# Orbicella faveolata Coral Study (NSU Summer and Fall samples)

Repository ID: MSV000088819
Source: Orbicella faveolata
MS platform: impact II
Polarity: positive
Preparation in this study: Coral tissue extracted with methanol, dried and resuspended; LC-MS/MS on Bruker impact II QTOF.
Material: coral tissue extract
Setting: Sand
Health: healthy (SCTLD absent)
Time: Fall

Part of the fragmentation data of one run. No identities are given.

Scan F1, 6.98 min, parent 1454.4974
136.075 (4), 1446.821 (11), 1452.827 (100)

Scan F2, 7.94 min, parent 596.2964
86.096 (98), 110.071 (100), 155.092 (87), 217.133 (11), 249.123 (59), 263.103 (14), 277.118 (51), 302.161 (15), 313.131 (6), 382.187 (16), 394.706 (73), 399.214 (79), 596.294 (23)

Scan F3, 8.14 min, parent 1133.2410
86.096 (100), 185.165 (92), 213.160 (70), 1126.746 (16)

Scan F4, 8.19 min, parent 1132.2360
86.096 (62), 136.075 (44), 185.165 (55), 213.160 (40), 326.244 (10), 1126.990 (5), 1132.237 (100)

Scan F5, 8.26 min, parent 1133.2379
86.096 (100), 185.165 (96), 213.160 (70), 326.244 (16), 1126.744 (14)

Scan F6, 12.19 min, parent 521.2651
86.096 (4), 104.107 (10), 184.073 (100), 479.188 (11)

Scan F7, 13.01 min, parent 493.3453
104.107 (60), 116.107 (32), 184.073 (100), 196.074 (6), 213.068 (5), 493.343 (11)

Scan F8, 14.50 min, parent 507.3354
86.096 (11), 104.107 (100), 124.999 (11), 184.073 (39)

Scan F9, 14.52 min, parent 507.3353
86.096 (11), 104.107 (100), 125.000 (12), 184.073 (40)

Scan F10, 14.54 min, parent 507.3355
86.096 (11), 104.107 (100), 125.000 (12), 184.073 (35)

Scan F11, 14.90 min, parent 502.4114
104.107 (5), 236.149 (100), 361.273 (16), 502.408 (48)

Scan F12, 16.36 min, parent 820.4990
86.096 (4), 111.044 (5), 137.060 (24), 165.092 (3), 184.073 (100), 231.175 (12), 249.185 (21), 277.179 (88), 617.477 (14), 635.489 (9), 802.482 (14), 820.495 (39)

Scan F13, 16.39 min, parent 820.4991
86.096 (4), 104.106 (3), 111.045 (5), 137.059 (30), 184.073 (96), 231.174 (12), 249.184 (24), 277.180 (100), 351.215 (7), 617.477 (14), 635.486 (11), 802.483 (17), 820.493 (41)

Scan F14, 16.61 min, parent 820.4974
95.085 (3), 111.044 (5), 137.060 (34), 184.073 (80), 203.180 (5), 231.174 (13), 249.185 (22), 277.180 (100), 351.217 (7), 364.212 (5), 617.478 (14), 635.488 (10), 802.485 (17), 820.495 (46)

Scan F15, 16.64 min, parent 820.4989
86.096 (4), 111.044 (5), 137.059 (26), 155.011 (2), 184.073 (94), 203.179 (5), 231.174 (13), 249.184 (21), 277.180 (100), 351.217 (7), 617.477 (13), 635.488 (10), 802.483 (16), 820.495 (45)

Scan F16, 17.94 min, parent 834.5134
104.107 (4), 137.059 (20), 184.073 (100), 231.174 (8), 249.185 (16), 277.180 (90), 341.306 (5), 351.216 (4), 364.213 (5), 617.477 (11), 649.502 (10), 802.484 (9), 832.569 (7), 834.511 (38)

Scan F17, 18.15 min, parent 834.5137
104.106 (5), 137.059 (23), 184.073 (100), 203.179 (4), 231.174 (9), 249.185 (19), 277.179 (94), 341.305 (6), 364.212 (6), 617.477 (12), 649.503 (11), 802.485 (10), 832.572 (6), 834.512 (37)

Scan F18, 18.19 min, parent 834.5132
111.044 (4), 137.059 (21), 184.072 (100), 203.178 (4), 231.174 (11), 249.184 (21), 277.179 (100), 341.304 (6), 364.211 (5), 617.477 (13), 649.502 (12), 802.484 (12), 832.571 (6), 834.508 (40)

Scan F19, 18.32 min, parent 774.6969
86.096 (4), 124.999 (3), 184.073 (100), 344.352 (27), 771.606 (4), 772.616 (11)

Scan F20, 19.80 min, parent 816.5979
104.106 (42), 132.101 (15), 184.073 (100), 798.581 (6), 814.584 (3), 816.595 (52)

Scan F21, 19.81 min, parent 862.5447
111.043 (5), 184.073 (91), 277.216 (18), 305.211 (100), 645.508 (14), 677.531 (13), 830.517 (9), 862.543 (60)

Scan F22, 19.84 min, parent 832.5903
104.106 (50), 132.101 (30), 184.073 (80), 472.364 (3), 624.449 (3), 746.521 (4), 786.550 (16), 830.576 (3), 832.590 (100)

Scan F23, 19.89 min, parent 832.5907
104.107 (68), 132.102 (39), 184.073 (86), 276.144 (8), 348.166 (8), 362.181 (2), 472.363 (5), 624.448 (5), 704.508 (2), 746.521 (7), 786.550 (16), 832.591 (100)

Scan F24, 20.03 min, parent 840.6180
81.070 (2), 86.096 (5), 104.107 (48), 132.101 (16), 184.073 (100), 655.564 (17), 840.618 (91)

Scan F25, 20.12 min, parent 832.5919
104.106 (51), 132.102 (30), 184.073 (28), 276.144 (6), 348.166 (7), 472.364 (4), 544.382 (3), 624.449 (6), 664.479 (3), 666.459 (4), 706.488 (8), 746.519 (7), 786.552 (8), 832.592 (100)

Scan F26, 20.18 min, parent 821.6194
86.096 (5), 104.106 (43), 132.101 (14), 184.073 (100), 185.076 (5), 818.603 (3)

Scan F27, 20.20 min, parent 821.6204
86.096 (5), 104.106 (43), 132.101 (14), 184.073 (100), 185.076 (6), 818.602 (2)

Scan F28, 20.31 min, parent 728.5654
85.029 (3), 104.107 (93), 132.102 (27), 728.566 (100)

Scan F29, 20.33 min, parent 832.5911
104.107 (53), 132.101 (36), 176.091 (3), 184.073 (17), 276.144 (8), 348.166 (8), 390.214 (2), 472.363 (4), 626.426 (9), 666.455 (7), 706.488 (5), 786.549 (5), 832.591 (100)

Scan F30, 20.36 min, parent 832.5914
104.106 (50), 132.101 (37), 184.072 (20), 276.143 (6), 348.165 (9), 390.210 (2), 472.363 (5), 586.396 (3), 626.427 (11), 666.457 (8), 706.487 (5), 746.520 (4), 832.590 (100)

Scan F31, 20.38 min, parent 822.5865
104.106 (80), 132.101 (26), 184.073 (100), 820.570 (19), 822.585 (70)

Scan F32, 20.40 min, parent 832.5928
104.106 (59), 132.102 (41), 184.073 (22), 348.165 (8), 472.362 (5), 586.395 (5), 626.426 (13), 666.460 (7), 706.489 (5), 832.591 (100)

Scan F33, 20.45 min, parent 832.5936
104.106 (52), 132.101 (47), 176.093 (4), 184.072 (26), 348.166 (9), 472.361 (5), 626.425 (12), 666.454 (8), 706.489 (6), 832.589 (100)

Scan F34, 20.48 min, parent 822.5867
104.106 (94), 132.101 (31), 178.106 (6), 184.073 (73), 820.616 (13), 822.585 (100)

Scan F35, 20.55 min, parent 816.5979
104.106 (88), 132.101 (35), 184.073 (47), 305.211 (4), 798.589 (13), 814.583 (14), 816.596 (100)

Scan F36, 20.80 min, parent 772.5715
104.107 (60), 132.102 (20), 184.073 (100), 770.605 (11), 772.572 (44)

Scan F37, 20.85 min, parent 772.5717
104.106 (95), 132.101 (30), 178.107 (6), 184.073 (82), 444.332 (2), 770.603 (13), 772.570 (100)

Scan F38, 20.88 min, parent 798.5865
104.107 (62), 132.102 (23), 184.073 (100), 796.618 (5), 798.586 (64)

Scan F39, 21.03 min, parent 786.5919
86.096 (5), 104.107 (10), 184.073 (100), 766.574 (3), 784.587 (5), 786.593 (22)

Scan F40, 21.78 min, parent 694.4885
81.070 (5), 104.107 (100), 132.102 (32), 694.489 (84)

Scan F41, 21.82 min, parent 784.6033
86.096 (3), 184.073 (100), 766.573 (4), 784.603 (20)

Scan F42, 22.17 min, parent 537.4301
82.065 (4), 264.268 (100), 520.508 (39), 537.427 (27)

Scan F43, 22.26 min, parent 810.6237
86.097 (3), 184.073 (100), 236.150 (15), 810.623 (48)

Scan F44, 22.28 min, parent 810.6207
86.097 (3), 184.074 (100), 522.380 (18), 810.622 (60)

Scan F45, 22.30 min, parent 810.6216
86.096 (4), 184.073 (100), 522.381 (19), 524.396 (9), 810.620 (65)

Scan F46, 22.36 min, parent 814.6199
104.106 (3), 184.073 (36), 236.150 (5), 811.624 (12), 814.617 (100)

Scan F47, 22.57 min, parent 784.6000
86.096 (4), 125.000 (3), 184.073 (100), 236.149 (7), 498.380 (3), 766.573 (4), 784.606 (24)

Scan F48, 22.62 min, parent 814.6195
104.107 (16), 184.073 (18), 236.149 (2), 814.618 (100)

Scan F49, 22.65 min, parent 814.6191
104.107 (19), 184.073 (18), 486.378 (2), 811.624 (6), 814.618 (100)

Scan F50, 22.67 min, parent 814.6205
104.107 (25), 132.102 (9), 184.073 (21), 236.148 (2), 814.616 (100)

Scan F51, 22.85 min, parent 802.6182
86.096 (4), 104.107 (100), 132.101 (31), 142.097 (4), 184.073 (30), 389.267 (3), 530.287 (2), 800.599 (26), 802.615 (87)

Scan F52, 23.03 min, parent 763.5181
101.071 (100), 184.073 (27), 236.150 (5), 761.607 (12)

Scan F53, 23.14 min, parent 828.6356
104.107 (73), 132.102 (23), 184.073 (26), 826.594 (2), 828.634 (100)

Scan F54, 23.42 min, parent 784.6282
86.096 (4), 96.081 (2), 184.073 (100), 276.269 (26), 328.321 (3), 604.566 (4), 766.617 (14)

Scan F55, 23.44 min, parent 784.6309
86.096 (3), 124.999 (2), 184.073 (100), 259.241 (4), 276.268 (27), 328.321 (3), 498.377 (2), 604.566 (6), 766.617 (14), 767.620 (6), 782.568 (2)

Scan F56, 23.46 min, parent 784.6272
86.096 (3), 96.081 (2), 124.999 (3), 184.073 (100), 276.269 (29), 328.320 (4), 498.379 (3), 604.566 (6), 766.618 (15)

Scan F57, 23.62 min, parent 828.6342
104.107 (89), 132.102 (30), 184.073 (30), 826.594 (2), 828.633 (100)

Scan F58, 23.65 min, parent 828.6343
104.107 (67), 132.102 (25), 184.073 (32), 826.593 (3), 828.634 (100)

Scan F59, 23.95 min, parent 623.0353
184.073 (100), 331.955 (26), 393.970 (44), 415.970 (30), 540.006 (78)
